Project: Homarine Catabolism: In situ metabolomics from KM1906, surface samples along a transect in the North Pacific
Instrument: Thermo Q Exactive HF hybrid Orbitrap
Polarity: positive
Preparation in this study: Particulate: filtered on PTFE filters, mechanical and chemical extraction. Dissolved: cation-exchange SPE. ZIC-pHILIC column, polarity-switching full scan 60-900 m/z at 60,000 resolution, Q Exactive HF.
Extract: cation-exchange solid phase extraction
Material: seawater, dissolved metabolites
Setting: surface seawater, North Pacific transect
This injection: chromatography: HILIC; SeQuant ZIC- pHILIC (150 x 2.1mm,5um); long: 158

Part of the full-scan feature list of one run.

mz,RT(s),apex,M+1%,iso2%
101.071,337,3.2e4,-,-
313.176,337,2.3e4,-,-
151.091,338,4.8e4,-,-
87.056,338,4.1e4,-,-
273.254,338,2.7e4,-,-
294.952,340,7.0e4,-,-
200.133,340,6.5e4,-,-
208.128,340,4.8e4,-,-
73.085,340,3.4e4,-,-
235.081,340,2.8e4,-,-
131.082,341,5.5e4,-,-
78.035,341,4.3e4,-,-
195.088,341,2.5e4,-,-
95.086,341,2.3e4,-,-
124.006,341,2.8e4,-,-
119.061,344,7.6e4,-,-
93.045,344,4.1e4,-,-
136.102,344,3.3e4,-,-
126.055,345,3.8e4,-,-
144.081,345,3.7e4,-,-
113.079,345,3.3e4,-,-
234.918,345,2.5e4,-,-
79.042,345,2.5e4,-,-
339.921,345,2.2e4,-,-
492.324,346,6.3e4,-,-
358.201,346,5.7e4,-,-
227.280,346,4.9e4,-,-
185.165,346,3.8e4,-,-
213.160,346,3.8e4,-,-
67.042,346,3.7e4,-,-
141.162,346,3.4e4,-,-
111.067,346,2.5e4,-,-
172.097,346,2.2e4,-,-
104.037,346,1.9e4,-,-
474.894,347,3.5e4,-,-
158.137,347,3.1e4,-,-
144.928,348,4.0e4,-,-
133.106,348,3.9e4,-,-
149.060,348,2.8e4,-,-
141.198,348,2.8e4,-,-
324.217,348,2.6e4,-,-
398.374,349,3.6e4,-,-
97.051,349,3.4e4,-,-
286.213,349,2.7e4,-,-
130.967,349,2.7e4,-,-
339.088,349,2.0e4,-,-
274.274,350,7.7e4,-,-
207.018,350,5.6e4,-,-
190.050,350,4.4e4,-,-
318.028,350,4.1e4,-,-
227.277,350,3.6e4,-,-
187.127,350,3.4e4,-,-
332.186,350,3.0e4,-,-
680.481,350,2.9e4,-,-
312.229,350,2.7e4,-,-
156.102,350,2.1e4,-,-
84.058,351,3.0e4,-,-
335.978,351,4.3e4,-,-
235.081,351,2.8e4,-,-
460.270,351,2.0e4,-,-
537.167,351,1.8e4,-,-
102.067,352,5.1e4,-,-
114.067,352,3.3e4,-,-
138.066,352,2.8e4,-,-
114.105,352,2.7e4,-,-
186.185,352,2.4e4,-,-
199.169,353,2.9e4,-,-
77.039,353,2.5e4,-,-
151.097,353,2.4e4,-,-
104.037,353,2.1e4,-,-
136.103,353,1.5e4,-,-
193.002,354,3.2e4,-,-
474.894,354,3.0e4,-,-
140.143,354,3.0e4,-,-
264.160,354,2.6e4,-,-
148.112,354,2.4e4,-,-
84.081,354,1.9e4,-,-
186.088,354,1.9e4,-,-
149.071,354,1.7e4,-,-
135.102,355,3.2e4,-,-
399.891,355,2.3e4,-,-
243.055,355,2.1e4,-,-
166.117,355,1.9e4,-,-
311.020,355,1.7e4,-,-
65.027,355,1.6e4,-,-
245.981,356,3.7e4,-,-
156.991,356,2.2e4,-,-
136.062,356,1.8e4,-,-
350.327,356,1.7e4,-,-
120.081,357,2.8e4,-,-
128.107,357,1.9e4,-,-
121.072,358,3.4e4,-,-
129.103,358,3.0e4,-,-
154.086,358,1.9e4,-,-
124.112,358,1.8e4,-,-
123.041,359,1.5e4,-,-
400.992,360,2.9e4,-,-
137.107,360,1.9e4,-,-
194.997,360,1.7e4,-,-
227.201,360,1.7e4,-,-
132.121,360,1.6e4,-,-
120.056,360,1.5e4,-,-
110.060,360,1.5e4,-,-
327.078,360,1.5e4,-,-
179.064,361,2.2e4,-,-
237.911,361,2.1e4,-,-
88.022,361,1.8e4,-,-
246.243,361,1.5e4,-,-
306.181,361,1.4e4,-,-
216.095,362,3.7e4,-,-
169.122,362,1.9e4,-,-
148.035,362,1.7e4,-,-
153.077,362,1.7e4,-,-
195.027,362,6.3e4,-,-
227.276,362,2.3e4,-,-
340.348,362,2.0e4,-,-
155.107,362,1.7e4,-,-
173.130,363,2.4e4,-,-
75.094,363,2.4e4,-,-
125.082,363,2.1e4,-,-
126.128,363,1.8e4,-,-
212.165,363,1.8e4,-,-
141.983,364,1.9e4,-,-
284.295,364,1.7e4,-,-
366.373,364,1.5e4,-,-
126.055,365,3.6e4,-,-
140.959,365,3.0e4,-,-
170.118,365,1.7e4,-,-
199.049,365,1.7e4,-,-
230.065,365,1.7e4,-,-
432.239,365,1.7e4,-,-
230.248,366,5.6e4,-,-
108.045,366,2.7e4,-,-
84.058,366,2.5e4,-,-
493.328,366,2.1e4,-,-
269.057,366,2.0e4,-,-
230.175,366,1.8e4,-,-
371.327,366,1.7e4,-,-
416.374,366,1.7e4,-,-
411.989,366,1.5e4,-,-
155.118,367,2.5e4,-,-
273.254,367,2.5e4,-,-
104.107,367,1.8e4,-,-
240.232,368,1.7e4,-,-
82.066,368,1.6e4,-,-
228.123,368,1.6e4,-,-
286.213,369,2.4e4,-,-
163.050,369,2.3e4,-,-
198.128,369,2.1e4,-,-
145.979,369,1.7e4,-,-
302.306,369,1.5e4,-,-
101.060,370,1.5e4,-,-
127.125,371,2.2e4,-,-
358.234,371,1.6e4,-,-
141.113,372,6.8e4,-,-
709.515,372,2.1e4,-,-
356.280,372,1.6e4,-,-
132.965,374,1.6e4,-,-
110.060,374,1.5e4,-,-
65.027,375,1.7e4,-,-
313.176,375,2.8e4,-,-
141.983,375,1.6e4,-,-
214.984,375,1.5e4,-,-
208.935,376,2.0e4,-,-
216.160,377,1.9e4,-,-
178.123,377,1.9e4,-,-
106.066,377,1.9e4,-,-
271.167,377,1.6e4,-,-
316.189,377,1.5e4,-,-
160.023,377,1.5e4,-,-
125.091,378,5.6e4,-,-
96.056,378,3.3e4,-,-
107.061,378,2.8e4,-,-
209.013,378,2.3e4,-,-
120.056,378,2.3e4,-,-
174.113,378,2.1e4,-,-
255.075,378,1.5e4,-,-
226.180,379,5.7e4,-,-
84.081,379,2.5e4,-,-
132.066,379,2.5e4,-,-
316.285,379,2.4e4,-,-
415.212,379,2.4e4,-,-
109.076,379,2.3e4,-,-
399.395,379,2.2e4,-,-
199.054,379,2.1e4,-,-
227.278,379,1.8e4,-,-
306.181,379,1.7e4,-,-
394.353,379,1.6e4,-,-
180.102,379,1.6e4,-,-
246.243,379,1.5e4,-,-
216.095,380,3.6e4,-,-
288.113,380,2.2e4,-,-
475.298,380,2.1e4,-,-
97.051,380,1.8e4,-,-
322.910,380,1.7e4,-,-
166.050,381,3.6e4,-,-
101.071,382,2.8e4,-,-
123.056,383,2.2e4,-,-
140.082,383,1.4e4,-,-
183.149,384,2.4e4,-,-
98.061,384,2.1e4,-,-
304.248,384,1.5e4,-,-
101.080,384,1.5e4,-,-
261.121,385,6.4e4,-,-
188.092,385,2.9e4,-,-
438.379,385,1.9e4,-,-
230.175,385,1.6e4,-,-
339.088,385,1.6e4,-,-
198.185,386,2.7e4,-,-
166.975,386,1.9e4,-,-
401.887,386,1.8e4,-,-
158.093,387,2.3e4,-,-
315.301,389,4.3e4,-,-
117.066,389,1.6e4,-,-
165.139,389,2.1e4,-,-
400.888,390,5.9e4,-,-
141.066,390,3.3e4,-,-
131.163,390,2.3e4,-,-
278.903,391,3.6e4,-,-
216.033,391,2.5e4,-,-
227.201,391,1.6e4,-,-
78.956,391,1.5e4,-,-
168.158,393,1.9e4,-,-
382.877,393,1.6e4,-,-
157.170,394,1.9e4,-,-
216.067,394,1.5e4,-,-
256.059,395,2.1e4,-,-
178.107,395,1.9e4,-,-
240.919,395,1.8e4,-,-
211.200,395,1.6e4,-,-
300.885,395,1.5e4,-,-
316.188,395,1.5e4,-,-
168.946,396,2.7e4,-,-
193.095,396,2.6e4,-,-
188.128,397,2.5e4,-,-
148.035,397,1.9e4,-,-
189.149,397,1.6e4,-,-
122.072,397,1.5e4,-,-
88.051,398,3.5e4,-,-
212.033,398,2.8e4,-,-
112.112,398,1.5e4,-,-
115.087,399,1.7e4,-,-
169.122,400,1.5e4,-,-
188.032,400,1.5e4,-,-
145.170,400,1.5e4,-,-
240.142,401,6.4e4,-,-
133.097,401,2.7e4,-,-
142.086,401,2.1e4,-,-
356.881,401,1.9e4,-,-
216.067,401,1.8e4,-,-
460.270,401,1.7e4,-,-
200.968,401,1.6e4,-,-
226.108,401,1.5e4,-,-
428.276,401,1.5e4,-,-
234.134,402,1.7e4,-,-
98.090,402,1.6e4,-,-
136.062,402,1.5e4,-,-
171.088,402,1.5e4,-,-
136.112,402,1.5e4,-,-
394.353,402,1.4e4,-,-
63.064,403,1.7e4,-,-
105.034,404,1.9e4,-,-
267.963,405,1.4e4,-,-
144.102,407,3.1e4,-,-
164.067,407,1.8e4,-,-
382.130,407,1.8e4,-,-
411.989,407,1.5e4,-,-
198.113,407,1.5e4,-,-
457.069,408,5.0e4,-,-
84.058,408,3.3e4,-,-
110.072,408,2.9e4,-,-
515.125,409,3.1e4,-,-
216.096,409,2.8e4,-,-
318.300,409,1.6e4,-,-
106.066,409,1.5e4,-,-
330.264,410,1.9e4,-,-
118.052,411,5.9e4,-,-
242.223,411,1.6e4,-,-
292.132,412,2.2e4,-,-
213.114,412,1.7e4,-,-
492.049,413,6.0e4,-,-
446.991,413,5.9e4,-,-
142.123,413,3.6e4,-,-
314.147,413,2.4e4,-,-
239.095,413,2.4e4,-,-
469.976,413,1.9e4,-,-
251.223,413,1.7e4,-,-
381.384,413,1.6e4,-,-
162.113,414,4.8e4,-,-
425.009,414,2.9e4,-,-
470.067,414,2.6e4,-,-
180.066,414,2.2e4,-,-
82.066,414,1.9e4,-,-
164.971,414,1.5e4,-,-
113.060,414,1.5e4,-,-
132.965,414,1.5e4,-,-
285.973,415,6.0e4,-,-
680.060,415,1.9e4,-,-
278.203,415,1.6e4,-,-
101.080,415,1.4e4,-,-
202.017,416,3.8e4,-,-
231.134,416,3.3e4,-,-
142.004,416,1.8e4,-,-
162.106,416,1.8e4,-,-
153.091,416,1.5e4,-,-
154.050,417,4.3e4,-,-
85.051,417,2.0e4,-,-
691.964,417,1.8e4,-,-
153.077,417,1.6e4,-,-
167.005,417,2.7e4,-,-
216.123,417,2.2e4,-,-
226.211,417,2.0e4,-,-
143.118,417,1.8e4,-,-
523.921,417,1.7e4,-,-
541.931,417,1.7e4,-,-
160.023,417,1.6e4,-,-
276.157,417,1.6e4,-,-
106.066,417,1.6e4,-,-
193.095,417,1.5e4,-,-
715.040,417,1.4e4,-,-
139.050,418,5.2e4,-,-
216.095,418,3.1e4,-,-
114.055,418,2.9e4,-,-
680.480,418,1.9e4,-,-
117.066,418,1.6e4,-,-
198.076,418,1.5e4,-,-
261.955,419,2.5e4,-,-
198.128,419,1.9e4,-,-
126.053,419,1.6e4,-,-
189.149,419,1.6e4,-,-
227.201,419,1.6e4,-,-
156.991,420,2.5e4,-,-
186.185,420,2.0e4,-,-
416.374,420,1.6e4,-,-
229.199,420,1.6e4,-,-
371.327,420,1.6e4,-,-
107.086,420,1.5e4,-,-
152.071,421,3.7e4,-,-
334.311,421,2.1e4,-,-
601.898,421,1.9e4,-,-
157.170,421,1.6e4,-,-
265.025,422,2.4e4,-,-
71.069,422,2.3e4,-,-
316.285,422,2.2e4,-,-
484.947,422,1.8e4,-,-
125.082,422,1.8e4,-,-
267.963,422,1.6e4,-,-
98.091,423,2.8e4,-,-
208.181,423,2.5e4,-,-
99.038,423,2.3e4,-,-
142.086,423,2.1e4,-,-
99.025,423,1.9e4,-,-
128.107,423,1.8e4,-,-
244.118,423,1.7e4,-,-
124.040,423,1.7e4,-,-
200.128,423,1.6e4,-,-
209.013,424,2.4e4,-,-
100.040,424,2.3e4,-,-
162.106,424,2.0e4,-,-
228.123,424,1.6e4,-,-
222.112,424,1.6e4,-,-
104.107,425,2.2e4,-,-
135.044,425,2.0e4,-,-
126.092,425,1.5e4,-,-
177.055,426,4.0e4,-,-
154.086,426,2.5e4,-,-
493.328,426,1.9e4,-,-
183.149,426,1.6e4,-,-
208.118,427,2.7e4,-,-
148.039,427,2.5e4,-,-
95.019,427,2.1e4,-,-
176.092,427,1.6e4,-,-
122.097,428,3.4e4,-,-
157.097,428,3.4e4,-,-
162.985,428,1.9e4,-,-
141.983,428,1.8e4,-,-
140.082,428,1.8e4,-,-
198.149,429,2.5e4,-,-
146.081,429,2.0e4,-,-
330.958,429,1.6e4,-,-
216.095,429,4.1e4,-,-
226.053,429,3.6e4,-,-
112.087,429,2.8e4,-,-
208.170,429,2.3e4,-,-
213.093,429,2.2e4,-,-
109.102,429,2.2e4,-,-
98.061,429,1.8e4,-,-
168.946,430,3.2e4,-,-
174.113,430,1.7e4,-,-
223.977,431,5.6e4,-,-
164.067,431,2.8e4,-,-
112.112,431,2.1e4,-,-
474.894,432,3.7e4,-,-
399.109,432,3.3e4,-,-
191.164,432,2.8e4,-,-
680.480,432,2.6e4,-,-
128.071,432,2.5e4,-,-
113.071,432,2.2e4,-,-
73.077,433,4.8e4,-,-
316.188,433,3.5e4,-,-
